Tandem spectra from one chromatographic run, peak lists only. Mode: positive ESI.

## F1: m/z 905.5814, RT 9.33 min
#1 493.2246 7
#2 494.2307 4
#3 507.2407 6
#4 567.2617 87
#5 568.2651 18
#6 595.2569 19
#7 596.2610 5
#8 626.2751 27
#9 627.2825 100
#10 628.2858 20

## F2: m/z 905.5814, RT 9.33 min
#1 493.2242 7
#2 494.2305 6
#3 507.2418 5
#4 567.2619 87
#5 568.2650 51
#6 569.2677 6
#7 595.2567 19
#8 596.2601 12
#9 626.2753 24
#10 627.2822 100
#11 628.2859 56
#12 629.2894 7

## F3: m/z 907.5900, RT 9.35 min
#1 493.2253 5
#2 494.2292 9
#3 495.2355 6
#4 508.2439 6
#5 567.2615 54
#6 568.2650 93
#7 569.2678 29
#8 595.2566 11
#9 596.2601 20
#10 597.2639 7
#11 626.2756 12
#12 627.2811 71
#13 628.2856 100
#14 629.2888 36

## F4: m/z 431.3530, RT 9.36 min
#1 55.0551 12
#2 57.0708 41
#3 63.9553 6
#4 69.0707 36
#5 71.0863 32
#6 81.0706 8
#7 83.0862 27
#8 85.1018 15
#9 95.0862 9
#10 97.1017 19
#11 111.1174 9
#12 151.0757 18
#13 165.0550 7
#14 165.0916 8
#15 167.0707 100
#16 175.0758 6
#17 177.0918 8
#18 179.0704 8
#19 189.0918 8
#20 193.0866 8
#21 203.1071 8
#22 207.1018 9

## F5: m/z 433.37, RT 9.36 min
#1 55.0551 14
#2 57.0707 50
#3 69.0707 50
#4 71.0863 32
#5 81.0707 6
#6 83.0862 40
#7 84.0895 4
#8 85.1018 16
#9 95.0860 5
#10 97.1018 35
#11 111.1174 21
#12 139.0757 8
#13 151.0757 41
#14 152.0794 6
#15 155.0705 5
#16 165.0907 5
#17 167.0707 100
#18 168.0739 20
#19 177.0916 7
#20 191.1079 6

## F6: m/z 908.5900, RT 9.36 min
#1 494.2280 7
#2 495.2320 8
#3 496.2383 5
#4 508.2438 5
#5 509.2473 5
#6 567.2613 29
#7 568.2650 84
#8 569.2679 89
#9 570.2706 20
#10 595.2575 5
#11 596.2598 17
#12 597.2633 20
#13 598.2677 6
#14 626.2759 5
#15 627.2805 37
#16 628.2850 99
#17 629.2888 100
#18 630.2914 29

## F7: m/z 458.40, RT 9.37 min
#1 57.0707 10
#2 69.0707 12
#3 71.0863 7
#4 83.0862 9
#5 85.1020 5
#6 97.1018 8
#7 111.1175 5
#8 138.0915 6
#9 150.0917 27
#10 151.0757 38
#11 164.1073 10
#12 175.0757 5
#13 177.0915 16
#14 180.1023 61
#15 181.1063 5
#16 191.0945 25
#17 192.1023 100
#18 193.1071 11
#19 204.1010 5
#20 232.1333 6
#21 442.3702 5
#22 458.4008 91

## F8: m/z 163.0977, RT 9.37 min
#1 54.0346 89
#2 80.0375 7
#3 81.0452 58
#4 95.0607 9
#5 107.0856 6
#6 121.0640 10
#7 121.0760 4
#8 122.0715 100
#9 135.0805 15
#10 136.0869 51
#11 137.0901 4
#12 140.0819 5
#13 163.0978 81

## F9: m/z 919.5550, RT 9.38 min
#1 475.2122 75
#2 476.2193 76
#3 489.2316 57
#4 490.2359 29
#5 519.2452 29
#6 521.2153 73
#7 531.2408 67
#8 532.2452 38
#9 535.2346 100
#10 536.2402 84
#11 537.2522 34
#12 547.2376 36
#13 563.2312 53
#14 580.2271 29
#15 581.2380 82
#16 583.2554 40
#17 591.2614 45
#18 592.2692 30
#19 595.2557 42
#20 641.2595 30
#21 841.5269 63
#22 842.5261 31

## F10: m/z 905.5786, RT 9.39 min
#1 493.2236 7
#2 494.2311 5
#3 507.2404 6
#4 567.2617 96
#5 568.2650 19
#6 595.2559 19
#7 596.2604 6
#8 626.2748 28
#9 627.2826 100
#10 628.2867 22

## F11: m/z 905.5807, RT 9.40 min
#1 493.2227 7
#2 494.2285 6
#3 507.2381 6
#4 535.2336 4
#5 567.2598 89
#6 568.2631 51
#7 569.2660 6
#8 595.2548 19
#9 596.2583 13
#10 626.2732 24
#11 627.2802 100
#12 628.2837 54
#13 629.2880 7

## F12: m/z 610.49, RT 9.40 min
#1 57.0705 4
#2 111.0442 19
#3 135.1167 5
#4 163.1116 8
#5 165.0909 100
#6 166.0942 14
#7 181.1221 16
#8 203.1065 10
#9 217.1221 8

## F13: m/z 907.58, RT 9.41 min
#1 493.2231 5
#2 494.2263 9
#3 495.2327 5
#4 507.2369 4
#5 508.2438 6
#6 535.2336 5
#7 567.2598 56
#8 568.2632 100
#9 569.2661 28
#10 595.2551 12
#11 596.2582 21
#12 597.2621 7
#13 626.2735 13
#14 627.2789 65
#15 628.2836 93
#16 629.2864 32

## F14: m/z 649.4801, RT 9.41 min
#1 81.0317 5
#2 147.0420 8
#3 185.0573 7
#4 200.0811 6
#5 204.1119 66
#6 243.0997 8
#7 257.1152 6
#8 271.1294 5
#9 285.1471 7
#10 468.3571 100
#11 469.3606 15
#12 649.4794 81

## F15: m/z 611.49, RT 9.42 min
#1 57.0705 5
#2 69.0705 4
#3 95.0859 4
#4 111.0443 21
#5 112.0476 5
#6 125.0598 4
#7 135.1169 6
#8 163.1115 7
#9 165.0909 100
#10 166.0943 41
#11 167.0966 5
#12 181.1223 14
#13 182.1255 7
#14 203.1066 8
#15 204.1098 5
#16 217.1221 7
#17 218.1255 4

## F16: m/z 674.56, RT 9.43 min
#1 111.0443 12
#2 135.1171 4
#3 163.1118 6
#4 165.0910 100
#5 166.0943 38
#6 181.1223 19
#7 182.1258 8
#8 203.1067 7
#9 217.1222 6

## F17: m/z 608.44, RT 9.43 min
#1 57.0706 4
#2 111.0443 16
#3 135.1168 5
#4 162.0674 4
#5 163.1117 8
#6 165.0910 100
#7 175.0754 5
#8 177.0910 4
#9 181.1223 18
#10 203.1066 13
#11 205.1223 4
#12 217.1222 10

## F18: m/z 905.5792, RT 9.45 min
#1 493.2218 9
#2 494.2289 5
#3 507.2398 5
#4 566.2520 5
#5 567.2603 100
#6 568.2633 23
#7 595.2554 23
#8 596.2589 6
#9 626.2736 30
#10 627.2810 80
#11 628.2846 17

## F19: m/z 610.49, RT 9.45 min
#1 95.0860 4
#2 111.0444 18
#3 125.0600 4
#4 135.1170 5
#5 163.1118 9
#6 165.0911 100
#7 166.0944 14
#8 181.1224 16
#9 203.1068 10
#10 217.1224 8

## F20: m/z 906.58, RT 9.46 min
#1 493.2240 9
#2 494.2298 8
#3 507.2401 7
#4 535.2346 8
#5 553.2448 4
#6 567.2606 100
#7 568.2640 56
#8 569.2669 7
#9 595.2554 22
#10 596.2590 13
#11 626.2737 26
#12 627.2809 89
#13 628.2847 48
#14 629.2870 7

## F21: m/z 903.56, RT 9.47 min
#1 461.2293 14
#2 465.2281 13
#3 466.2362 10
#4 493.2619 21
#5 494.2669 10
#6 503.2446 75
#7 504.2491 16
#8 520.2444 14
#9 521.2552 42
#10 522.2607 11
#11 533.2567 18
#12 534.2599 19
#13 537.2504 83
#14 538.2573 100
#15 539.2613 18
#16 547.2342 26
#17 565.2455 77
#18 566.2500 20
#19 593.2750 29
#20 594.2797 23
#21 607.2556 15
#22 625.2673 17

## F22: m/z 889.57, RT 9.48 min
#1 485.2321 19
#2 486.2386 23
#3 503.2438 21
#4 504.2473 31
#5 505.2488 11
#6 515.2429 20
#7 516.2474 33
#8 517.2515 11
#9 522.2620 12
#10 531.2391 50
#11 532.2421 100
#12 533.2454 32
#13 549.2463 18
#14 550.2527 23
#15 551.2584 11
#16 559.2337 27
#17 560.2369 50
#18 561.2398 18
#19 591.2593 15
#20 592.2631 34
#21 593.2695 9
#22 610.2725 13

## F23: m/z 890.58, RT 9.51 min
#1 485.2314 14
#2 486.2379 28
#3 487.2454 19
#4 503.2432 18
#5 504.2475 36
#6 505.2520 30
#7 515.2418 17
#8 516.2474 39
#9 517.2509 31
#10 531.2393 35
#11 532.2426 100
#12 533.2457 91
#13 534.2498 21
#14 549.2479 13
#15 550.2526 29
#16 551.2557 28
#17 559.2325 15
#18 560.2369 50
#19 561.2407 50
#20 592.2639 31
#21 593.2657 36
#22 610.2729 13

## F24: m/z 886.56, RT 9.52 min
#1 459.2171 7
#2 475.2105 10
#3 477.2256 4
#4 485.2343 21
#5 486.2023 5
#6 503.2449 33
#7 513.2295 5
#8 515.2449 31
#9 521.2598 11
#10 531.2399 100
#11 541.2239 8
#12 547.2341 8
#13 548.2417 9
#14 549.2502 24
#15 559.2346 53
#16 591.2607 33
#17 609.2710 13

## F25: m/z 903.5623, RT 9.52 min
#1 465.2293 12
#2 491.2054 16
#3 493.2643 17
#4 494.2682 10
#5 503.2450 70
#6 504.2500 20
#7 520.2451 10
#8 521.2556 39
#9 533.2572 14
#10 534.2601 22
#11 537.2504 77
#12 538.2573 100
#13 539.2613 16
#14 547.2342 29
#15 565.2446 91
#16 566.2477 22
#17 593.2753 26
#18 594.2792 24
#19 595.2726 10
#20 607.2556 21
#21 624.2575 13
#22 625.2646 20

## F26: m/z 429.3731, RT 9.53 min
#1 57.0707 21
#2 64.0193 4
#3 69.0707 4
#4 71.0863 15
#5 81.0706 6
#6 85.1018 9
#7 95.0860 8
#8 109.1016 5
#9 149.0964 11
#10 163.1120 19
#11 165.0914 100
#12 166.0948 7
#13 175.1120 7
#14 177.0914 15
#15 191.1069 15
#16 201.1275 4
#17 205.1227 15
#18 219.1382 6

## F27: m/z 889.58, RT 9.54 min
#1 476.2122 10
#2 485.2332 17
#3 486.2395 23
#4 503.2440 22
#5 504.2484 33
#6 505.2525 10
#7 515.2438 19
#8 516.2481 36
#9 522.2646 10
#10 531.2397 57
#11 532.2430 100
#12 533.2463 31
#13 549.2484 19
#14 550.2538 25
#15 551.2591 12
#16 559.2344 27
#17 560.2377 51
#18 561.2411 18
#19 591.2605 16
#20 592.2639 32
#21 593.2668 11
#22 610.2735 13

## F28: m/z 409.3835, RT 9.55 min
#1 57.0706 8
#2 69.0706 16
#3 81.0705 63
#4 83.0861 12
#5 93.0704 9
#6 95.0861 100
#7 107.0859 18
#8 109.1016 43
#9 119.0859 9
#10 121.1016 24
#11 123.1171 29
#12 133.1013 11
#13 135.1170 25
#14 137.1327 80
#15 147.1171 11
#16 149.1326 21
#17 161.1327 10
#18 163.1481 12
#19 175.1480 8
#20 189.1639 8
#21 203.1798 8
#22 215.1798 8

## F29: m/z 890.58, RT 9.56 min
#1 486.2387 29
#2 487.2464 23
#3 503.2444 15
#4 504.2484 36
#5 505.2515 29
#6 515.2430 19
#7 516.2477 41
#8 517.2512 32
#9 531.2397 35
#10 532.2430 100
#11 533.2460 98
#12 534.2493 22
#13 549.2482 14
#14 550.2521 29
#15 551.2569 28
#16 559.2348 15
#17 560.2376 49
#18 561.2407 54
#19 592.2635 29
#20 593.2668 37
#21 610.2729 15
#22 611.2769 14

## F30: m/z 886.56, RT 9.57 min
#1 459.2171 7
#2 475.2112 10
#3 477.2261 4
#4 485.2344 22
#5 486.2035 5
#6 503.2450 33
#7 513.2295 5
#8 515.2449 32
#9 521.2600 11
#10 531.2399 100
#11 541.2239 8
#12 547.2339 9
#13 548.2414 8
#14 549.2503 24
#15 559.2346 53
#16 591.2608 35
#17 609.2712 13

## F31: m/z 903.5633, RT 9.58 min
#1 69.0706 7
#2 465.2295 10
#3 466.2356 7
#4 491.2040 13
#5 493.2651 12
#6 503.2448 51
#7 504.2509 11
#8 519.2405 8
#9 521.2571 29
#10 537.2507 93
#11 538.2569 80
#12 539.2602 14
#13 547.2339 26
#14 548.2383 15
#15 563.2267 8
#16 565.2457 100
#17 566.2487 24
#18 595.2577 10
#19 607.2551 18
#20 624.2570 16
#21 625.2661 41
#22 626.2673 8

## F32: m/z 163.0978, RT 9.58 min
#1 54.0346 83
#2 80.0374 9
#3 81.0453 62
#4 81.0705 6
#5 82.0531 4
#6 93.0702 8
#7 95.0611 10
#8 95.0861 5
#9 97.0765 5
#10 107.0858 19
#11 121.0642 10
#12 121.1016 7
#13 122.0715 100
#14 123.0794 4
#15 136.0870 60
#16 140.0819 5
#17 163.0981 89

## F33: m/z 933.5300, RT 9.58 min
#1 489.1862 35
#2 491.2501 60
#3 499.2129 28
#4 501.2358 37
#5 505.2236 100
#6 506.2265 31
#7 517.2243 99
#8 518.2294 39
#9 519.2455 30
#10 520.2477 29
#11 529.2238 48
#12 532.2075 62
#13 533.2630 70
#14 545.2178 54
#15 549.2554 76
#16 559.2346 59
#17 563.2283 29
#18 577.2442 80
#19 587.2294 30
#20 595.2557 55
#21 618.2495 29
#22 655.2802 43

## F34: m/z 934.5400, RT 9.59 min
#1 487.2141 32
#2 489.1857 37
#3 491.2520 57
#4 499.2151 34
#5 501.2357 35
#6 505.2219 85
#7 506.2226 37
#8 517.2245 100
#9 518.2313 60
#10 519.2392 35
#11 529.2249 43
#12 530.2292 32
#13 532.2065 57
#14 533.2512 60
#15 545.2174 45
#16 549.2559 70
#17 559.2339 44
#18 560.2392 35
#19 577.2452 58
#20 578.2456 33
#21 595.2561 41
#22 655.2803 40

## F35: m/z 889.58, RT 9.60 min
#1 476.2117 9
#2 485.2336 17
#3 486.2398 24
#4 503.2434 21
#5 504.2482 33
#6 505.2536 9
#7 515.2440 22
#8 516.2481 34
#9 522.2629 11
#10 531.2396 58
#11 532.2427 100
#12 533.2457 33
#13 549.2482 19
#14 550.2534 27
#15 551.2595 11
#16 559.2343 29
#17 560.2374 54
#18 561.2407 18
#19 591.2600 17
#20 592.2642 35
#21 593.2661 12
#22 610.2739 13

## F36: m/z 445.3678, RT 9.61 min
#1 55.0550 24
#2 57.0706 81
#3 69.0705 76
#4 71.0861 57
#5 81.0704 58
#6 83.0861 65
#7 85.1016 36
#8 93.0702 17
#9 95.0861 53
#10 97.1017 43
#11 107.0857 20
#12 109.1014 29
#13 111.1171 24
#14 121.1014 17
#15 137.0599 39
#16 139.0753 100
#17 151.0753 36
#18 165.0543 22
#19 165.0910 35
#20 181.0859 27
#21 417.3725 20
#22 445.3661 25

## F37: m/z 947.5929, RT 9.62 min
#1 535.2366 10
#2 536.2430 5
#3 549.2508 18
#4 550.2519 4
#5 595.2542 9
#6 608.2590 4
#7 609.2708 100
#8 610.2739 22
#9 668.2836 25
#10 669.2918 69
#11 670.2950 15

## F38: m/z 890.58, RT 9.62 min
#1 486.2396 25
#2 487.2453 19
#3 503.2431 15
#4 504.2481 34
#5 505.2521 29
#6 515.2427 20
#7 516.2473 34
#8 517.2507 29
#9 522.2631 14
#10 531.2396 33
#11 532.2429 100
#12 533.2458 88
#13 534.2487 19
#14 550.2521 29
#15 551.2563 26
#16 559.2340 18
#17 560.2375 47
#18 561.2407 50
#19 592.2640 30
#20 593.2666 31
#21 610.2715 14
#22 611.2776 14

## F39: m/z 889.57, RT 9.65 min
#1 476.2098 10
#2 485.2330 18
#3 486.2385 24
#4 503.2437 21
#5 504.2477 36
#6 505.2523 10
#7 515.2429 22
#8 516.2468 39
#9 522.2626 11
#10 531.2388 58
#11 532.2419 100
#12 533.2452 32
#13 549.2474 20
#14 550.2524 27
#15 551.2579 12
#16 559.2332 25
#17 560.2366 52
#18 561.2395 18
#19 591.2587 17
#20 592.2631 31
#21 593.2658 11
#22 610.2720 13

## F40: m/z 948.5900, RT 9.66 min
#1 507.2400 5
#2 535.2326 13
#3 536.2386 10
#4 537.2468 5
#5 549.2505 9
#6 550.2526 4
#7 567.2601 10
#8 568.2648 8
#9 595.2545 15
#10 596.2581 9
#11 609.2701 99
#12 610.2734 59
#13 611.2789 7
#14 668.2829 25
#15 669.2906 100
#16 670.2941 56
#17 671.2986 7

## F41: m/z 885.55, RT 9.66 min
#1 459.2171 10
#2 460.2222 6
#3 503.2433 9
#4 519.2391 4
#5 533.2545 100
#6 534.2580 24
#7 547.2326 12
#8 592.2673 37
#9 593.2750 98
#10 594.2788 23
#11 607.2542 4

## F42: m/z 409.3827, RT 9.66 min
#1 67.0549 8
#2 69.0705 14
#3 81.0704 68
#4 83.0860 9
#5 93.0704 8
#6 95.0860 100
#7 107.0858 18
#8 109.1015 37
#9 119.0859 8
#10 121.1014 24
#11 123.1171 29
#12 133.1014 9
#13 135.1170 23
#14 137.1326 85
#15 147.1167 11
#16 149.1326 19
#17 161.1326 10
#18 163.1484 11
#19 175.1480 8
#20 189.1633 7
#21 215.1804 8
#22 229.1959 8

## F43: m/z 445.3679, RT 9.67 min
#1 55.0548 27
#2 57.0706 62
#3 69.0704 85
#4 71.0861 42
#5 81.0703 52
#6 83.0859 60
#7 85.1015 27
#8 93.0701 24
#9 95.0859 49
#10 97.1017 47
#11 107.0859 31
#12 109.1012 31
#13 111.0806 19
#14 111.1169 27
#15 121.1013 18
#16 123.1169 17
#17 135.1164 30
#18 137.0600 31
#19 139.0753 100
#20 151.0751 25
#21 165.0544 26
#22 165.0912 35

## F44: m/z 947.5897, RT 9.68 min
#1 507.2388 6
#2 535.2340 14
#3 536.2404 7
#4 549.2510 5
#5 567.2610 12
#6 568.2682 5
#7 595.2545 20
#8 596.2587 6
#9 609.2706 100
#10 610.2739 20
#11 668.2839 29
#12 669.2914 100
#13 670.2949 20

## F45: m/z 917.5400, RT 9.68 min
#1 473.1950 16
#2 474.2048 100
#3 475.2101 35
#4 487.2130 14
#5 501.2284 6
#6 506.2314 49
#7 507.2352 11
#8 519.1957 17
#9 529.2255 7
#10 531.2404 5
#11 533.2168 50
#12 534.2230 24
#13 538.2560 5
#14 547.2338 18
#15 560.2435 7
#16 561.2499 30
#17 562.2567 9
#18 588.2355 6
#19 589.2440 14
#20 607.2554 12
#21 620.2627 8
#22 649.2654 15

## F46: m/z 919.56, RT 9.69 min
#1 474.2039 73
#2 475.2087 100
#3 476.2139 35
#4 489.2295 16
#5 506.2322 28
#6 507.2366 37
#7 519.2426 44
#8 531.2415 18
#9 533.2130 28
#10 534.2214 49
#11 535.2283 29
#12 537.2505 18
#13 547.2308 16
#14 548.2366 16
#15 553.2454 33
#16 554.2523 42
#17 561.2493 21
#18 562.2535 25
#19 563.2287 41
#20 581.2393 28
#21 591.2469 17
#22 691.3131 16

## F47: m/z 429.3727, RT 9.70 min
#1 57.0706 19
#2 69.0705 5
#3 71.0861 15
#4 81.0704 5
#5 85.1017 8
#6 95.0859 6
#7 149.0961 11
#8 163.1116 17
#9 164.0832 5
#10 165.0910 100
#11 166.0944 6
#12 175.1117 6
#13 177.0910 13
#14 191.1065 14
#15 205.1223 14
#16 219.1380 5

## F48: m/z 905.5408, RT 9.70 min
#1 461.1897 16
#2 462.2045 100
#3 463.2094 31
#4 475.2112 15
#5 494.2313 57
#6 495.2322 13
#7 521.2162 46
#8 522.2212 21
#9 534.2591 11
#10 535.2327 17
#11 547.1956 15
#12 548.1921 26
#13 549.2451 22
#14 566.2485 20
#15 567.2600 25
#16 577.2520 14
#17 593.2733 13
#18 594.2832 12
#19 595.2594 17
#20 626.2728 16
#21 627.2811 21
#22 637.2657 17

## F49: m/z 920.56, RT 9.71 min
#1 474.2019 29
#2 475.2081 67
#3 476.2128 45
#4 489.2262 25
#5 517.2227 25
#6 518.2291 23
#7 519.2414 58
#8 520.2488 23
#9 531.2404 28
#10 534.2186 28
#11 535.2292 48
#12 536.2375 26
#13 537.2499 32
#14 553.2464 41
#15 554.2508 65
#16 555.2560 27
#17 563.2282 100
#18 564.2320 53
#19 581.2372 42
#20 582.2440 26
#21 591.2391 28
#22 623.2500 32

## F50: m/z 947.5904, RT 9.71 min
#1 507.2395 9
#2 535.2332 25
#3 536.2377 18
#4 537.2446 5
#5 549.2496 9
#6 550.2554 5
#7 567.2605 17
#8 568.2645 12
#9 595.2546 43
#10 596.2586 26
#11 609.2702 95
#12 610.2734 56
#13 611.2791 7
#14 668.2829 30
#15 669.2905 100
#16 670.2942 54
#17 671.2968 8

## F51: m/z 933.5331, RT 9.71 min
#1 487.2112 5
#2 490.2388 15
#3 499.2126 23
#4 500.2247 5
#5 501.2323 5
#6 517.2238 26
#7 518.2296 13
#8 527.2079 21
#9 528.2090 5
#10 529.2236 24
#11 530.2278 6
#12 535.2371 8
#13 536.2385 9
#14 545.2178 100
#15 546.2213 22
#16 555.2006 9
#17 573.2126 28
#18 574.2130 7
#19 577.2436 6
#20 595.2500 12
#21 596.2564 13
#22 605.2378 19

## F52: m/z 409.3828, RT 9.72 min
#1 57.0705 9
#2 69.0704 14
#3 81.0703 68
#4 83.0860 9
#5 93.0702 10
#6 95.0859 100
#7 107.0859 19
#8 109.1014 44
#9 119.0856 10
#10 121.1013 27
#11 123.1170 28
#12 133.1012 12
#13 135.1166 26
#14 137.1324 87
#15 147.1166 11
#16 149.1324 21
#17 161.1322 10
#18 163.1479 12
#19 175.1478 9
#20 189.1634 8
#21 215.1796 9
#22 229.1951 9

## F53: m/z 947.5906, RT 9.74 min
#1 507.2397 8
#2 535.2343 26
#3 536.2393 10
#4 549.2515 5
#5 567.2603 17
#6 568.2651 6
#7 595.2549 46
#8 596.2584 12
#9 609.2703 98
#10 610.2730 21
#11 651.2805 5
#12 668.2837 33
#13 669.2911 100
#14 670.2949 21

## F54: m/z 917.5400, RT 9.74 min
#1 473.1939 17
#2 474.2049 100
#3 475.2100 39
#4 487.2134 31
#5 499.2115 11
#6 506.2313 50
#7 507.2336 12
#8 517.2214 11
#9 519.1914 13
#10 529.2234 18
#11 533.2152 55
#12 534.2234 25
#13 538.2573 14
#14 545.2167 21
#15 547.2335 23
#16 561.2554 32
#17 562.2632 11
#18 589.2455 15
#19 607.2573 16
#20 649.2620 12
#21 839.5082 43
#22 840.5140 17

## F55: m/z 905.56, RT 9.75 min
#1 460.2247 18
#2 475.2125 100
#3 476.2144 23
#4 489.2279 33
#5 516.2493 16
#6 517.2229 63
#7 518.2261 16
#8 531.2380 26
#9 532.2422 53
#10 533.2526 33
#11 534.2583 32
#12 549.2503 39
#13 550.2528 20
#14 560.2367 26
#15 566.2486 17
#16 567.2593 16
#17 577.2449 64
#18 578.2452 16
#19 592.2637 31
#20 593.2731 42
#21 594.2791 47
#22 595.2748 15

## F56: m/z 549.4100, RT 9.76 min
#1 69.0706 92
#2 81.0705 84
#3 93.0704 60
#4 95.0860 97
#5 105.0702 58
#6 107.0859 69
#7 109.1016 67
#8 119.0859 100
#9 121.1016 98
#10 123.1173 53
#11 133.0649 84
#12 133.1013 84
#13 143.0854 42
#14 145.1011 60
#15 147.1172 62
#16 157.1013 61
#17 159.1169 53
#18 165.0909 53
#19 171.1175 55
#20 173.1323 40
#21 197.1332 47
#22 209.1331 42

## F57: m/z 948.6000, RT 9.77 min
#1 69.0705 6
#2 507.2420 8
#3 508.2413 6
#4 535.2348 29
#5 536.2394 19
#6 537.2479 6
#7 549.2577 9
#8 550.2491 5
#9 567.2628 16
#10 568.2669 10
#11 593.2433 5
#12 595.2554 36
#13 596.2577 26
#14 597.2606 6
#15 609.2714 100
#16 610.2751 64
#17 611.2724 6
#18 651.2776 5
#19 668.2838 30
#20 669.2919 91
#21 670.2953 54
#22 671.2952 6

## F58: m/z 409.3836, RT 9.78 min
#1 57.0706 8
#2 69.0704 14
#3 81.0703 65
#4 83.0859 9
#5 93.0702 9
#6 95.0859 100
#7 107.0857 24
#8 109.1014 45
#9 119.0855 10
#10 121.1012 23
#11 123.1169 28
#12 133.1010 11
#13 135.1168 23
#14 137.1324 84
#15 147.1167 13
#16 149.1324 23
#17 161.1327 9
#18 163.1479 15
#19 189.1635 8
#20 191.1787 7
#21 203.1794 9
#22 229.1945 9

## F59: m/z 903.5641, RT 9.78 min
#1 63.8887 10
#2 459.2165 11
#3 460.2247 13
#4 485.2338 17
#5 491.2053 13
#6 503.2439 24
#7 515.2441 31
#8 519.2435 11
#9 531.2391 100
#10 532.2422 26
#11 533.2552 28
#12 547.2385 11
#13 549.2499 22
#14 559.2338 52
#15 560.2385 12
#16 565.2450 31
#17 591.2600 46
#18 592.2666 25
#19 593.2769 32
#20 609.2720 19
#21 624.2567 14
#22 625.2631 14

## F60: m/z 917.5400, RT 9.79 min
#1 473.1943 15
#2 474.2022 10
#3 475.2125 5
#4 487.2125 100
#5 488.2164 18
#6 501.2285 37
#7 502.2337 8
#8 506.2343 5
#9 515.2061 8
#10 517.2224 7
#11 529.2237 56
#12 530.2275 13
#13 533.2130 8
#14 534.2213 4
#15 545.2164 12
#16 557.2178 4
#17 561.2177 30
#18 562.2114 6
#19 589.2463 55
#20 590.2495 13
#21 615.2607 6
#22 621.2350 5

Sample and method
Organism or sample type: Euphorbiaceae
Acquired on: Q-Exactive Plus
Preparation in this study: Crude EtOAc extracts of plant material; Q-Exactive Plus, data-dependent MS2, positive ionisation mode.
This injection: material: plant crude extract; extract: ethyl acetate; setting: New Caledonia; method: Q-Exactive Plus, ddMS2, positive mode
Title: New Caledonian Euphorbiaceae part1
